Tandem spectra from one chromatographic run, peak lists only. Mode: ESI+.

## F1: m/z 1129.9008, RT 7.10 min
149.1320 / 2%;
169.1218 / 2%;
177.1633 / 2%;
195.1366 / 3%;
209.1528 / 3%;
223.1690 / 2%;
249.1848 / 2%;
263.1992 / 3%;
323.2751 / 4%;
341.2842 / 14%;
342.2849 / 4%;
359.2946 / 100%;
360.2975 / 24%;
361.3020 / 3%

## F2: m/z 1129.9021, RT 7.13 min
149.1342 / 7%;
163.1500 / 7%;
195.1397 / 5%;
341.2874 / 18%;
359.2949 / 100%;
360.2982 / 24%

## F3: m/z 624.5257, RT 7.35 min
323.2559 / 100%;
324.2589 / 19%;
325.2610 / 3%;
540.0057 / 5%;
622.0285 / 45%

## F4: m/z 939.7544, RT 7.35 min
311.2363 / 3%;
339.2213 / 17%;
340.2239 / 4%;
345.2385 / 53%;
357.2322 / 38%;
358.2358 / 6%;
375.2421 / 14%;
376.2458 / 3%;
453.3365 / 16%;
454.3397 / 5%;
471.3128 / 3%;
639.4875 / 100%;
640.4905 / 40%;
641.4927 / 11%

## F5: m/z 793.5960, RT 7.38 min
321.2395 / 10%;
323.2559 / 68%;
324.2608 / 19%;
345.2368 / 4%;
493.3289 / 100%;
494.3351 / 36%;
495.3392 / 13%

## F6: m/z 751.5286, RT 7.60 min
340.1524 / 6%;
493.3349 / 5%;
515.3117 / 8%;
590.4174 / 100%;
591.4232 / 54%;
592.4350 / 21%;
593.4347 / 8%;
608.4280 / 35%;
609.4369 / 21%;
610.4518 / 9%;
626.4484 / 7%;
715.4967 / 11%;
716.5119 / 7%

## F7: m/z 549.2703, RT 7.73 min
80.9482 / 2%;
491.3111 / 13%;
492.3178 / 5%;
513.2311 / 2%;
513.2972 / 100%;
514.2966 / 36%;
515.3116 / 9%;
543.2990 / 2%

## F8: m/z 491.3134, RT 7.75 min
207.0963 / 3%;
491.3131 / 100%

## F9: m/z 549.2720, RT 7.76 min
80.9475 / 5%;
491.3121 / 11%;
492.3123 / 3%;
513.1993 / 3%;
513.2956 / 100%;
514.2980 / 26%;
515.3119 / 6%

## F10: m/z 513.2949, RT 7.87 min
147.1189 / 5%;
187.1568 / 4%;
513.2954 / 100%

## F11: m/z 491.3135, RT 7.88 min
229.1942 / 3%;
491.3127 / 100%

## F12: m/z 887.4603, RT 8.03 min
383.2088 / 3%;
383.3260 / 4%;
455.2206 / 3%;
515.3132 / 6%;
516.3080 / 2%;
887.4626 / 100%

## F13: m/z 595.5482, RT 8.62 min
77.0066 / 4%;
113.0779 / 5%;
123.0422 / 6%;
131.0895 / 4%;
169.0481 / 4%;
181.0807 / 4%;
184.8879 / 7%;
209.0795 / 6%;
242.8454 / 4%;
247.2387 / 5%;
325.2599 / 4%;
577.5349 / 28%;
578.5388 / 14%;
595.5467 / 100%

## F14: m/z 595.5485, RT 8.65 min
75.0247 / 4%;
123.0454 / 4%;
131.0918 / 5%;
179.0684 / 4%;
184.8878 / 8%;
194.1243 / 4%;
265.2544 / 6%;
313.2904 / 4%;
321.1675 / 4%;
577.5366 / 25%;
578.5458 / 11%;
579.5447 / 4%;
595.5463 / 100%

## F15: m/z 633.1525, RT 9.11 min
181.0869 / 4%;
184.8906 / 3%;
224.0660 / 3%;
225.0628 / 3%;
343.0170 / 4%;
355.0717 / 3%;
356.0711 / 6%;
357.0677 / 9%;
358.0645 / 4%;
360.0257 / 5%;
631.4540 / 4%;
633.1478 / 100%

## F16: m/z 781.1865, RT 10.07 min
209.0802 / 2%;
249.0716 / 2%;
285.1317 / 2%;
299.0642 / 3%;
301.0555 / 3%;
355.0700 / 3%;
356.0655 / 8%;
357.0650 / 6%;
359.0267 / 5%;
361.0168 / 2%;
429.0914 / 3%;
431.0789 / 3%;
777.5739 / 2%;
781.1879 / 100%

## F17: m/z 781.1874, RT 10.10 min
123.0408 / 8%;
209.0780 / 4%;
223.0916 / 4%;
299.0577 / 8%;
301.0587 / 8%;
355.0716 / 5%;
357.0691 / 9%;
373.1006 / 4%;
429.0925 / 4%;
781.1879 / 100%

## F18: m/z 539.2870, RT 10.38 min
123.0400 / 8%;
137.0563 / 7%;
179.0673 / 6%;
179.1056 / 5%;
197.0788 / 8%;
209.0782 / 13%;
223.0923 / 7%;
281.2894 / 7%;
282.2800 / 31%;
318.7992 / 9%;
321.1634 / 6%;
352.1570 / 6%;
537.2411 / 10%;
537.3414 / 100%

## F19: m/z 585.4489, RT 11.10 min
80.9480 / 6%;
123.0410 / 8%;
158.9663 / 4%;
190.9041 / 4%;
191.0305 / 4%;
193.0807 / 4%;
225.1118 / 4%;
255.1203 / 4%;
339.1767 / 3%;
529.3826 / 6%;
582.3732 / 10%;
583.2692 / 5%;
583.3687 / 7%;
585.4484 / 100%

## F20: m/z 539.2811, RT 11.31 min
123.0424 / 23%;
137.0572 / 8%;
163.0751 / 9%;
179.0701 / 11%;
193.0842 / 9%;
223.0957 / 10%;
235.1328 / 8%;
237.1085 / 16%;
277.1412 / 11%;
282.2803 / 16%;
295.1507 / 10%;
537.2588 / 18%;
537.3370 / 100%;
539.2821 / 8%

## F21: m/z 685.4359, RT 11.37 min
685.2936 / 1%;
685.4359 / 100%

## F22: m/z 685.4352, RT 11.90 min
109.9902 / 4%;
123.0413 / 4%;
158.9641 / 8%;
175.0351 / 9%;
195.0987 / 6%;
209.0786 / 4%;
216.9250 / 7%;
226.9510 / 7%;
237.1088 / 4%;
253.1053 / 3%;
323.1416 / 3%;
683.4506 / 4%;
683.5948 / 4%;
685.4387 / 100%

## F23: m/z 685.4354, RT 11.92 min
90.9767 / 5%;
123.0416 / 6%;
158.9643 / 12%;
175.9554 / 3%;
181.0823 / 4%;
197.0790 / 7%;
209.0822 / 4%;
216.9188 / 11%;
226.9512 / 18%;
231.0623 / 4%;
237.1062 / 4%;
682.3917 / 5%;
683.4207 / 4%;
685.4372 / 100%

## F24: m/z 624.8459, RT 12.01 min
90.9764 / 2%;
158.9636 / 6%;
216.9222 / 6%;
218.9216 / 3%;
226.9524 / 9%;
253.1030 / 2%;
455.9884 / 3%;
475.9994 / 6%;
477.9904 / 8%;
540.0051 / 13%;
558.0154 / 4%;
621.3943 / 2%;
622.0291 / 100%;
623.0318 / 18%

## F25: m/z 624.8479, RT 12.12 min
90.9773 / 3%;
158.9642 / 4%;
216.9217 / 9%;
218.9187 / 4%;
226.9516 / 11%;
393.9707 / 3%;
455.9911 / 5%;
475.9951 / 3%;
477.9904 / 6%;
540.0076 / 10%;
541.0073 / 2%;
558.0160 / 3%;
622.0299 / 100%;
623.0303 / 17%

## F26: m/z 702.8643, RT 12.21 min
90.9772 / 10%;
158.9640 / 19%;
226.9516 / 100%;
227.9536 / 3%;
294.9409 / 2%;
362.9261 / 12%;
430.9140 / 5%

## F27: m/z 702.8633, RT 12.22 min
90.9770 / 18%;
158.9642 / 35%;
200.9498 / 4%;
226.9504 / 100%;
280.8942 / 11%;
282.8938 / 7%;
291.9039 / 4%;
294.9350 / 9%;
306.8970 / 4%;
362.9269 / 15%;
430.9055 / 6%

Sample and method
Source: Acinonyx jubatus
MS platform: maXis
Sample: treatment: diet change to new meat diet; time: Day 7; method: C18 positive ESI maXis; material: feces; health: healthy
Dataset: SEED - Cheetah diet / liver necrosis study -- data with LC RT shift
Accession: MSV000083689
